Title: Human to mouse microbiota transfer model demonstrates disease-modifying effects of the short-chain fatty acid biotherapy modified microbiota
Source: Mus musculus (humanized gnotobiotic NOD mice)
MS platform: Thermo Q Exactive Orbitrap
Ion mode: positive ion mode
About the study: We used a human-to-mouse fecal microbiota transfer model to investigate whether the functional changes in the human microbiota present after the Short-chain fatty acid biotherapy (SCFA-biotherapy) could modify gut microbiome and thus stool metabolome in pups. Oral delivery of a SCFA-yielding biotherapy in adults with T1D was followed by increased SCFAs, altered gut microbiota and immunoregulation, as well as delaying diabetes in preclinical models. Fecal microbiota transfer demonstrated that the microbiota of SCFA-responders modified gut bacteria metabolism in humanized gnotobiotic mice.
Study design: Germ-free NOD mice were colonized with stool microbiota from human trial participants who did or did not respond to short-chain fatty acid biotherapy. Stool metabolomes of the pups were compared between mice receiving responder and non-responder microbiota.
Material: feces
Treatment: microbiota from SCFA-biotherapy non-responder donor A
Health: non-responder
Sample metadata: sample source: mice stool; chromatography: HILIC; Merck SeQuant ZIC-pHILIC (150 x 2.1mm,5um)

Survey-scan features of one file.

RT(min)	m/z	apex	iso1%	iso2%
4.93	424.3066	4.6e6	37	-
4.95	426.3221	6.1e7	26	4
4.98	639.3246	2.1e7	37	10
4.98	362.2543	1.4e7	23	-
4.98	549.2882	7.6e6	32	-
4.98	364.2702	5.2e6	-	-
4.99	309.2065	6.9e6	24	-
4.99	347.2434	5.4e6	-	-
4.99	379.2118	5.4e6	35	-
4.99	542.2716	5.3e6	33	-
4.99	291.1958	5.0e6	-	-
4.99	541.2667	5.0e6	-	-
5.02	391.2085	1.4e7	23	-
5.02	373.2338	1.3e7	-	-
5.02	425.1924	8.0e6	28	-
5.02	300.2023	6.8e6	19	28
5.02	351.1551	4.8e6	20	-
5.02	355.1868	4.8e6	22	19
5.04	613.2830	1.8e7	31	15
5.04	231.1708	5.8e6	13	-
5.22	349.1521	5.6e6	-	-
5.22	377.1711	5.1e6	-	-
5.23	467.2510	6.4e6	-	-
5.28	377.1924	6.2e6	-	-
5.30	311.1605	8.8e6	14	-
5.31	297.1441	8.1e6	16	-
5.33	195.1232	6.5e6	-	-
5.33	441.2038	5.4e6	-	-
5.33	400.1392	5.3e6	-	-
5.34	295.1658	5.0e6	-	-
5.36	441.3734	2.1e7	-	-
5.43	473.3632	5.5e6	-	-
5.43	455.3526	4.8e6	40	-
5.45	457.3683	1.6e7	33	-
5.45	442.3768	7.1e6	-	-
5.45	439.3576	5.2e6	34	-
5.45	491.3736	4.9e6	-	-
5.57	211.1335	9.8e6	-	-
5.58	193.1229	4.7e6	17	-
5.60	253.1802	6.4e6	18	-
5.63	254.1503	5.5e6	-	-
5.72	100.0758	2.0e7	-	-
5.87	309.0871	7.9e6	23	-
6.05	100.0758	2.8e7	-	-
6.15	273.0758	4.7e6	-	-
6.21	271.0606	3.0e7	-	-
6.24	114.0915	9.0e6	9	-
6.25	272.0640	5.6e6	-	-
6.25	256.0692	4.6e6	-	-
6.33	271.0817	6.6e7	15	-
6.33	255.0656	2.6e7	-	-
6.34	288.1082	1.7e7	-	-
6.36	212.0956	1.2e7	-	-
6.36	169.0976	7.4e6	-	-
6.37	293.0635	1.7e7	14	-
6.53	100.0758	5.4e7	6	-
7.02	123.0555	2.5e7	-	-
7.46	271.0607	1.3e7	16	-
7.52	426.3221	1.8e7	28	5
7.52	630.2982	1.1e7	33	14
7.56	340.2600	2.9e7	38	-
7.56	524.3718	6.2e6	27	-
7.56	239.1395	5.9e6	8	-
7.56	520.3392	5.0e6	32	-
7.58	453.3443	1.8e8	26	5
7.58	679.5119	8.8e7	41	9
7.58	227.1759	5.2e7	13	-
7.58	470.3710	3.6e7	28	4
7.58	496.3407	1.9e7	30	5
7.58	255.0657	1.6e7	17	-
7.58	696.5387	1.2e7	47	-
7.58	387.2494	7.7e6	24	-
7.58	475.3263	7.5e6	24	-
7.58	400.1393	7.5e6	28	-
7.58	281.0924	5.3e6	-	-
7.58	522.3558	4.7e6	25	-
7.61	613.2829	5.0e7	32	15
7.61	225.1239	9.2e6	-	-
7.61	235.1083	4.8e6	-	-
7.63	271.0818	8.1e7	14	-
7.63	440.2780	2.8e7	23	-
7.63	288.1084	2.4e7	10	-
7.63	454.2955	1.2e7	31	-
7.63	236.0924	7.6e6	-	-
7.63	322.1423	7.1e6	-	-
7.63	426.2629	6.2e6	-	-
7.63	169.0976	5.8e6	-	-
7.63	288.2903	5.7e6	-	-
7.63	342.1540	5.5e6	-	-
7.63	127.0389	5.3e6	-	-
7.63	352.1383	4.6e6	-	-
7.64	123.0555	7.1e7	7	-
7.64	160.0973	4.3e7	8	-
7.64	591.3183	2.6e7	39	-
7.64	303.1345	1.7e7	24	-
7.64	382.1496	1.5e7	25	-
7.64	213.1239	1.4e7	10	-
7.64	533.3275	1.3e7	39	-
7.64	310.1476	1.3e7	-	-
7.64	240.1237	1.2e7	10	-
7.64	303.1554	1.1e7	25	17
7.64	243.1344	1.1e7	8	-
7.64	154.0979	1.1e7	-	-
7.64	297.1813	1.1e7	-	-
7.64	593.3332	1.1e7	31	-
7.64	312.1082	7.8e6	-	-
7.64	248.1145	6.9e6	-	-
7.64	211.1082	6.6e6	-	-
7.64	639.3247	6.1e6	33	-
7.64	155.0819	6.0e6	-	-
7.64	224.1287	5.8e6	-	-
7.64	425.1923	5.0e6	-	-
7.64	142.0866	4.9e6	-	-
7.64	312.1430	4.8e6	-	-
7.64	336.2534	4.6e6	-	-
7.66	309.0874	2.6e7	-	-
7.66	391.2083	7.2e6	23	-
7.66	377.1925	6.4e6	23	17
7.66	210.1132	6.0e6	-	-
7.66	283.1657	5.6e6	-	-
7.66	443.1614	4.7e6	-	-
7.67	203.1396	1.0e7	-	-
7.69	273.0975	5.6e7	13	-
7.69	211.1335	1.1e7	18	-
7.69	253.1803	8.6e6	-	-
7.69	193.1230	6.6e6	-	-
7.69	246.1705	6.1e6	-	-
7.69	235.1698	5.0e6	-	-
7.70	227.1028	5.7e6	-	-
7.70	218.0930	4.9e6	-	-
7.72	506.2795	8.2e6	28	-
7.72	200.0924	7.1e6	-	-
7.72	283.1084	6.9e6	-	-
7.72	308.1727	6.6e6	-	-
7.72	285.1442	5.3e6	-	-
7.73	255.1458	3.3e7	12	-
7.73	238.1191	1.7e7	9	-
7.73	196.0975	9.4e6	-	-
7.75	116.0708	1.3e7	-	-
7.75	222.0879	1.1e7	12	-
7.75	180.0660	5.1e6	-	-
7.78	229.1551	6.4e6	15	-
7.79	311.1607	8.0e6	-	-
7.79	231.1343	5.0e6	-	-
7.81	235.1194	6.8e6	-	-
7.81	365.1464	4.7e6	-	-
7.82	199.1084	4.8e7	9	-
7.84	224.1033	2.2e7	10	-
7.84	258.1090	1.9e7	11	-
7.84	251.1030	8.3e6	-	-
7.84	140.0822	6.5e6	-	-
7.85	236.1034	6.6e6	-	-
7.85	206.0930	6.2e6	-	-
7.85	252.1091	4.9e6	-	-
7.87	170.0927	7.4e6	-	-
7.88	151.0618	1.3e7	7	-
7.90	190.1443	5.8e6	-	-
7.91	450.1612	2.1e7	22	-
7.91	351.1686	7.3e6	19	-
7.91	455.1166	6.1e6	23	-
7.91	242.1141	6.1e6	-	-
7.91	210.1341	5.2e6	-	-
7.93	124.0395	5.4e7	7	-
7.93	253.1187	5.2e6	-	-
7.94	241.0713	8.8e6	14	-
7.99	238.1077	5.4e6	-	-
8.00	230.1028	4.7e7	11	-
8.00	202.1080	5.0e6	-	-
8.02	206.0817	1.2e7	13	-
8.03	268.1042	5.5e6	-	-
8.06	192.0660	3.2e8	11	1
8.06	146.0603	1.1e8	10	-
8.06	214.0479	3.1e7	11	-
8.06	174.0554	2.7e7	12	-
8.06	295.1652	4.9e6	14	-
8.09	223.1082	6.1e6	-	-
8.12	186.1242	3.4e7	8	-
8.12	212.1037	1.7e7	-	-
8.12	377.1710	6.5e6	-	-
8.14	313.1395	5.1e6	-	-
8.17	615.4040	1.8e7	40	15
8.18	269.1497	9.7e6	-	-
8.18	250.1077	9.5e6	12	-
8.18	226.0715	5.9e6	14	-
8.20	185.0926	1.2e7	9	-
8.20	248.0922	6.7e6	-	-
8.21	239.1141	7.8e6	-	-
8.26	178.0901	9.8e7	7	5
8.26	170.0816	1.3e7	-	-
8.26	198.0766	7.5e6	-	-
8.26	113.0711	5.9e6	-	-
8.28	297.1447	2.8e7	15	-
8.28	224.0922	5.8e6	-	-
8.28	133.0974	5.1e6	-	-
8.29	254.1026	7.9e6	-	-
8.29	217.1186	5.7e6	-	-
8.32	244.1184	9.8e6	12	17
8.32	273.1449	9.8e6	-	-
8.32	352.1991	5.0e6	-	-
8.35	218.1028	1.5e7	10	7
8.38	311.1033	5.3e6	-	-
8.41	158.0816	4.0e7	8	-
8.43	283.1414	6.1e6	-	-
8.53	256.0822	5.3e6	-	-
8.55	238.0716	1.3e7	11	-
8.56	234.0989	1.2e7	-	-
8.56	192.0885	1.1e7	8	-
8.61	134.0814	2.1e7	6	-
8.61	190.0504	9.9e6	11	-
8.61	264.1342	7.4e6	11	-
8.63	116.0708	1.4e7	6	-
8.63	375.1930	6.7e6	-	-
8.64	250.1188	5.6e6	13	-
8.66	319.1292	1.5e7	26	-
8.66	214.1192	5.7e6	10	-
8.69	220.1184	1.0e7	-	-
8.69	256.1181	6.1e6	-	-
8.70	248.1137	7.2e6	-	-
8.70	270.0967	5.4e6	-	-
8.73	268.1045	6.7e6	-	-
8.73	144.0658	6.4e6	-	-
8.76	160.1336	1.5e7	10	-
8.79	236.0922	4.8e6	-	-
8.81	200.0924	2.0e7	11	-
8.81	126.0552	7.8e6	-	-
8.82	229.1187	1.1e8	12	1
8.82	251.1010	1.1e7	-	-
8.82	225.1239	4.6e6	-	-
8.84	222.1163	4.8e7	11	5
8.84	172.0973	1.5e7	9	-
8.87	450.1607	4.7e6	24	-
8.88	349.1609	6.5e6	-	-
8.90	285.1565	1.8e7	12	-
8.93	257.1134	1.2e7	-	-
8.93	300.1201	1.1e7	-	-
8.93	190.1080	1.0e7	-	-
8.94	256.1298	1.0e7	15	-
8.99	196.0975	1.0e7	14	-
9.01	130.1593	7.7e6	-	-
9.02	384.1770	1.1e7	-	-
9.02	269.1251	7.7e6	-	-
9.08	230.0485	1.2e7	-	-
9.08	230.1503	9.3e6	10	-
9.08	357.1829	5.1e6	19	-
9.10	308.1973	1.2e7	18	-
9.10	332.1601	5.4e6	31	-
9.11	264.0982	1.4e7	13	-
9.11	226.1288	4.7e6	-	-
9.14	258.1453	7.0e6	-	-
9.17	176.1286	4.9e6	-	-
9.19	180.1024	7.0e7	12	-
9.20	171.0769	1.1e7	-	-
9.22	209.1034	5.5e6	-	-
9.22	164.0922	5.3e6	-	-
9.23	214.1081	8.3e6	-	-
9.26	231.0846	1.4e7	8	-
9.29	136.0621	2.3e7	7	-
9.29	188.0923	2.2e7	10	-
9.29	228.0864	7.9e6	-	-
9.29	616.1874	6.0e6	-	-
9.29	197.0927	5.4e6	-	-
9.31	238.1190	1.1e7	-	-
9.31	140.0709	5.8e6	-	-
9.32	275.0756	6.0e6	-	-
9.34	137.0461	7.4e7	6	-
9.34	240.0982	1.0e7	-	-
9.34	268.1182	9.8e6	-	-
9.36	176.0922	7.3e6	-	-
9.36	373.2336	7.1e6	23	-
9.36	289.1398	6.8e6	-	-
9.37	215.1031	3.4e7	11	-
9.37	253.0935	7.5e6	-	-
9.37	208.0644	6.7e6	-	-
9.42	146.0815	1.0e7	-	-
9.42	278.0890	6.6e6	-	-
9.46	187.0719	9.0e6	10	-
9.46	325.1513	8.6e6	-	-
9.51	216.1348	6.3e6	12	-
9.54	258.1089	1.3e7	-	-
9.54	146.1179	8.8e6	-	-
9.54	112.0395	4.8e6	-	-
9.55	166.0728	3.4e7	7	-
9.55	114.0663	5.8e6	-	-
9.58	281.1500	1.4e7	16	-
9.58	213.1239	5.7e6	-	-
9.60	141.0661	8.6e7	-	-
9.63	144.1022	2.5e7	9	-
9.63	206.1028	1.6e7	8	-
9.63	294.1816	1.5e7	17	-
9.64	256.0820	2.4e7	-	-
9.64	200.1035	8.6e6	-	-
9.66	142.0695	5.4e6	-	-
9.67	247.1083	5.7e6	-	-
9.72	258.1337	6.8e6	-	-
9.73	239.1142	4.7e6	-	-
9.75	174.0766	2.2e7	12	-
9.78	271.1406	1.4e8	12	-
9.78	143.0818	6.1e6	-	-
9.80	174.1129	9.9e6	-	-
9.83	260.0669	9.9e6	15	-
9.89	286.1276	4.7e6	-	-
9.90	166.0867	1.2e8	10	-
9.90	120.0810	3.2e7	10	-
9.90	176.1140	2.1e7	-	-
9.90	186.0879	1.1e7	-	-
9.90	158.0927	5.3e6	-	-
9.93	217.1188	5.8e6	-	-
9.95	233.1501	1.0e7	13	-
9.96	242.1027	1.0e7	-	-
9.99	255.1343	1.7e7	-	-
9.99	237.1240	6.0e6	20	-
10.01	267.1344	8.2e7	15	2
10.02	209.0120	5.4e6	-	-
10.05	226.0386	6.1e6	-	-
10.10	334.0925	7.6e6	-	-
10.14	245.1134	1.8e7	-	-
10.14	259.1291	9.6e6	14	-
10.16	137.0461	4.8e7	6	-
10.16	267.0960	7.8e6	-	-
10.16	296.1343	5.1e6	-	-
10.22	226.1079	1.4e7	10	-
10.22	198.0879	6.3e6	-	-
10.23	228.0982	4.3e7	10	-
10.23	250.0808	5.5e6	-	-
10.25	112.0507	1.1e8	4	-
10.25	284.1365	5.8e6	-	-
10.26	230.1139	2.0e7	11	-
10.26	275.1969	1.4e7	18	-
10.26	455.1892	9.8e6	-	-
10.28	196.0975	5.8e6	13	-
10.34	174.0224	3.1e7	-	-
10.34	244.1182	8.7e6	-	-
10.39	255.1456	1.3e7	12	-
10.42	140.0709	3.1e7	-	-
10.42	319.1404	1.2e7	16	-
10.42	299.1236	6.7e6	-	-
10.43	160.0741	3.0e7	17	-
10.43	196.0610	1.5e7	12	-
10.45	272.1130	1.2e7	13	-
10.48	144.1022	9.2e6	10	-
10.51	132.1021	2.2e8	6	-
10.51	467.2508	1.5e7	25	6
10.51	342.1391	5.2e6	-	-
10.52	139.1193	2.8e7	-	-
10.52	210.0876	1.0e7	10	-
10.52	341.1693	7.2e6	-	-
10.52	162.1128	4.9e6	-	-
10.52	285.1082	4.6e6	-	-
10.54	315.1666	1.2e8	15	3
10.54	254.1139	3.7e7	12	-
10.54	186.0766	3.3e7	-	-
10.54	366.1662	1.5e7	20	-
10.54	86.0965	6.6e6	-	-
10.54	228.0508	4.9e6	-	-
10.54	398.2044	4.8e6	29	-
10.55	204.0872	3.8e7	8	2
10.58	168.0659	1.0e7	12	-
10.58	226.0692	7.7e6	-	-
10.58	359.1573	5.2e6	-	-
10.58	213.0775	5.0e6	16	-
10.60	194.0852	8.5e6	-	-
10.63	141.0661	3.0e8	7	-
10.63	123.0555	4.8e7	-	-
10.63	437.2400	6.8e6	20	-
10.67	234.0987	1.6e7	10	-
10.67	339.1548	7.1e6	25	-
10.67	189.0874	6.0e6	-	-
10.67	164.0921	4.9e6	-	-
10.69	343.1618	2.6e7	14	-
10.69	261.0952	8.9e6	-	-
10.70	262.1290	1.1e7	-	-
10.73	182.0817	4.0e7	11	-
10.73	159.0768	1.7e7	-	-
10.75	208.1181	1.3e7	9	-
10.75	192.1387	9.5e6	-	-
10.76	222.1341	6.9e6	11	-
10.76	208.0817	5.2e6	-	-
10.78	231.0463	1.1e7	15	-
10.78	162.0764	1.0e7	-	-
10.80	327.1545	6.1e6	23	-
10.81	208.0609	6.3e8	11	1
10.81	162.0553	1.2e8	10	-
10.81	190.0504	2.9e7	-	-
10.81	437.0962	1.7e7	25	-
10.81	290.1239	7.4e6	-	-
10.81	252.0247	5.0e6	-	-
10.83	230.0428	9.6e7	-	-
10.83	453.2352	2.1e7	30	6
10.83	216.0872	1.5e7	-	-
10.83	244.1295	4.9e6	-	-
10.83	175.0794	4.7e6	-	-
10.87	137.0461	7.4e7	5	-
10.87	269.0885	5.7e7	11	2
10.87	130.0865	4.8e7	6	-
10.87	291.0705	1.7e7	-	-
10.93	274.1403	3.0e7	-	-
10.93	152.0570	2.4e7	-	-
10.93	268.1046	1.9e7	-	-
10.93	182.0930	1.1e7	10	-
10.93	218.1028	8.8e6	16	-
